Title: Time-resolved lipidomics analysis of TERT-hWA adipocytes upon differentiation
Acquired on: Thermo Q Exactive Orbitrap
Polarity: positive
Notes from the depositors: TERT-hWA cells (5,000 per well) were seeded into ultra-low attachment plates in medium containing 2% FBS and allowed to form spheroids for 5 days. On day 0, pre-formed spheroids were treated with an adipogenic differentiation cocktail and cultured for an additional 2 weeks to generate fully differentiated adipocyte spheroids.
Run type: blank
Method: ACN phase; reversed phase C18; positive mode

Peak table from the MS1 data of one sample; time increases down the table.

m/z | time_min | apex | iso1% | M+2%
428.779 | 33.83 | 1.1e4 | - | -
348.203 | 33.83 | 1.1e4 | - | -
283.867 | 33.83 | 1.0e4 | - | -
504.747 | 33.83 | 9.5e3 | - | -
388.235 | 33.83 | 9.1e3 | - | -
313.163 | 33.83 | 7.8e3 | - | -
338.925 | 33.88 | 1.4e4 | - | -
416.908 | 33.88 | 1.3e4 | - | -
332.017 | 33.88 | 9.4e3 | - | -
480.842 | 33.92 | 9.0e3 | - | -
292.943 | 33.97 | 1.4e4 | - | -
582.743 | 33.97 | 1.1e4 | - | -
364.862 | 33.97 | 1.0e4 | - | -
274.238 | 33.97 | 9.7e3 | - | -
578.691 | 33.97 | 9.3e3 | - | -
433.820 | 34.01 | 1.2e4 | - | -
356.850 | 34.01 | 1.0e4 | - | -
374.218 | 34.01 | 8.2e3 | - | -
296.875 | 34.06 | 9.5e3 | - | -
260.002 | 34.06 | 9.3e3 | - | -
296.186 | 34.06 | 7.7e3 | - | -
282.906 | 34.10 | 1.3e4 | - | -
526.729 | 34.10 | 1.1e4 | - | -
618.776 | 34.10 | 9.1e3 | - | -
370.819 | 34.15 | 1.3e4 | - | -
636.704 | 34.15 | 1.2e4 | - | -
414.776 | 34.15 | 9.4e3 | - | -
311.930 | 34.15 | 8.5e3 | - | -
550.788 | 34.19 | 1.0e4 | - | -
316.003 | 34.19 | 1.0e4 | - | -
278.197 | 34.19 | 8.9e3 | - | -
556.708 | 34.24 | 1.0e4 | - | -
455.802 | 34.24 | 9.4e3 | - | -
265.181 | 34.28 | 9.4e3 | - | -
280.176 | 34.28 | 8.7e3 | - | -
334.260 | 34.28 | 8.5e3 | - | -
376.270 | 34.32 | 9.6e3 | - | -
313.162 | 34.32 | 9.1e3 | - | -
336.202 | 34.37 | 1.0e4 | - | -
268.140 | 34.37 | 9.4e3 | - | -
311.222 | 34.37 | 9.0e3 | - | -
369.312 | 34.37 | 8.8e3 | - | -
282.208 | 34.37 | 8.0e3 | - | -
338.254 | 34.41 | 1.1e4 | - | -
441.888 | 34.41 | 9.5e3 | - | -
396.333 | 34.41 | 9.4e3 | - | -
770.792 | 34.41 | 8.7e3 | - | -
356.244 | 34.50 | 1.3e4 | - | -
270.171 | 34.50 | 1.2e4 | - | -
282.192 | 34.50 | 1.1e4 | - | -
306.264 | 34.50 | 1.0e4 | - | -
482.796 | 34.55 | 8.8e3 | - | -
258.908 | 34.59 | 8.2e3 | - | -
504.746 | 34.64 | 9.3e3 | - | -
